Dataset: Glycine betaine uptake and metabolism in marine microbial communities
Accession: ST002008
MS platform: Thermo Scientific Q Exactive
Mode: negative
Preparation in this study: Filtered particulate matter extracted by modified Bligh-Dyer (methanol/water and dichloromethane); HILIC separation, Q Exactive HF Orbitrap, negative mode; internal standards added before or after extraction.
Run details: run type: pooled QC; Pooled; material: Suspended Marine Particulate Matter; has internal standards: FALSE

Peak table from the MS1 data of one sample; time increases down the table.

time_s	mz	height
534	95.0240	1.9e5
534	173.0818	1.9e5
534	125.0346	1.3e5
534	81.0446	1.2e5
536	152.9950	2.2e5
536	60.9572	1.3e5
537	138.8593	6.0e4
538	196.0644	1.1e5
538	96.9590	6.6e4
539	60.8696	3.6e5
539	156.9111	5.9e4
539	61.9987	1.1e5
539	72.0079	8.0e4
540	92.9588	1.8e5
540	98.9729	1.3e5
541	177.0776	6.6e4
541	210.9314	5.7e4
542	256.2364	8.1e4
543	61.0269	1.6e5
544	94.9795	7.6e5
546	197.9728	6.8e4
546	100.0393	5.2e4
546	103.0138	4.1e4
547	94.9559	7.6e4
548	128.8997	9.0e4
548	78.9177	7.5e4
548	89.0233	7.5e4
548	311.1692	6.1e4
549	97.9720	1.5e5
549	89.9685	1.1e5
550	60.9831	6.0e5
550	74.9390	1.5e5
550	172.0068	6.0e4
551	248.0536	1.4e5
552	60.9667	5.3e5
552	125.8991	4.0e4
553	112.9221	2.6e5
553	195.9757	1.7e5
553	142.9720	1.5e5
553	140.9750	1.4e5
553	193.9787	1.2e5
553	61.0046	9.6e4
553	124.1209	7.8e4
553	242.1039	6.1e4
553	72.9420	6.5e5
553	126.9026	1.4e5
553	87.9715	1.3e5
553	149.0452	4.3e4
554	193.0502	5.9e4
555	60.9831	6.1e5
555	61.0021	3.6e5
555	171.0661	2.8e5
555	131.0354	2.8e5
555	159.0668	2.3e5
555	175.0619	1.8e5
555	137.0347	1.0e5
555	121.0397	8.9e4
555	162.0666	8.8e4
555	108.0193	8.3e4
555	111.0189	8.0e4
555	172.0277	5.0e4
556	210.0592	7.5e4
556	169.0976	5.4e4
557	61.0005	6.4e5
557	148.8630	1.9e5
557	189.0774	9.4e4
557	114.9193	7.7e4
558	146.8659	5.1e5
558	150.8859	1.4e5
558	72.9919	9.7e4
558	108.9364	9.2e4
559	134.8826	4.9e5
559	197.8075	4.3e5
559	110.9249	3.4e5
559	74.9607	1.5e5
560	152.8829	1.3e5
560	72.0079	1.1e5
560	137.8909	9.0e4
561	159.9047	2.8e5
561	136.8621	2.7e5
561	164.8387	1.8e5
561	112.9845	1.7e5
561	208.9344	1.6e5
561	162.8418	1.5e5
561	170.8327	1.3e5
561	210.9313	8.1e4
562	187.0971	4.1e5
562	182.9296	3.0e5
562	112.9982	2.2e5
562	237.1245	2.1e5
562	293.1764	1.2e5
562	88.0029	1.2e5
563	60.8695	7.0e5
563	171.8308	5.0e5
563	166.0536	4.1e5
563	61.0266	2.6e5
563	227.9839	1.4e5
563	74.0235	1.3e5
563	173.8282	1.1e5
563	100.0029	9.1e4
564	131.0353	2.6e5
564	134.0351	2.5e5
564	157.0512	2.1e5
564	162.0666	1.9e5
564	61.0095	1.9e5
564	147.0667	1.8e5
564	186.0781	1.7e5
564	110.0349	1.7e5
564	256.2363	9.6e4
565	123.9011	3.8e5
565	68.0130	2.7e5
565	114.9352	2.4e5
565	215.0739	1.5e5
565	78.9177	1.5e5
565	115.0390	1.5e5
565	129.0912	1.4e5
565	122.0349	1.4e5
565	80.9157	1.2e5
565	199.1699	1.1e5
566	166.0536	7.1e5
566	175.0619	1.5e5
566	189.0777	9.9e4
567	61.0174	3.4e5
567	346.8722	2.0e5
567	284.2680	1.4e5
568	61.0031	4.1e5
569	91.0209	2.9e5
569	75.9934	1.7e5
569	144.0558	9.5e4
570	194.9053	1.4e5
571	61.0167	7.8e5
571	222.9147	1.1e5
572	87.0440	3.2e5
572	125.8988	1.9e5
572	101.0233	1.6e5
572	61.0368	1.6e5
573	214.0803	1.9e5
573	117.0182	1.5e5
573	164.0346	1.3e5
574	227.9793	2.4e5
574	121.0990	1.9e5
574	89.0232	1.1e5
575	72.0079	1.4e5
576	92.0494	1.8e5
576	199.1699	1.2e5
577	61.0268	2.6e5
577	114.0550	1.6e5
577	256.2367	9.6e4
579	339.9044	2.4e5
580	60.9572	3.0e5
581	145.0511	6.9e5
581	120.0557	5.7e5
581	171.0668	5.2e5
581	121.0509	4.9e5
581	130.0401	4.6e5
581	105.0447	4.2e5
581	133.0510	3.9e5
581	159.0668	3.9e5
581	118.0400	3.7e5
581	61.0270	3.6e5
581	60.9780	1.8e5
581	172.9573	9.6e4
582	60.9671	7.3e5
582	61.0173	5.3e5
582	112.9845	1.1e5
582	164.0347	1.1e5
586	60.8696	7.1e5
586	61.0359	3.8e5
586	228.9319	1.2e5
587	167.0204	6.8e5
587	182.0313	1.3e5
587	188.9390	1.2e5
588	129.0183	4.6e5
589	138.0188	1.7e5
589	141.0006	1.1e5
590	85.0284	2.5e5
590	61.9984	2.0e5
590	101.0233	1.3e5
590	117.0183	1.2e5
590	162.9594	2.0e5
590	89.0233	1.1e5
592	120.0557	3.5e5
592	63.9995	1.8e5
593	71.0127	4.8e5
593	61.0270	3.4e5
593	103.9979	1.8e5
593	171.1384	1.5e5
593	280.9057	1.4e5
593	194.9054	1.2e5
595	253.0931	7.4e5
595	65.0134	5.3e5
595	82.0287	5.1e5
595	92.0243	4.6e5
595	82.0399	4.6e5
595	68.0131	4.5e5
595	136.0507	4.4e5
595	110.0349	4.3e5
595	150.0665	3.7e5
595	124.0506	3.2e5
595	107.0240	2.7e5
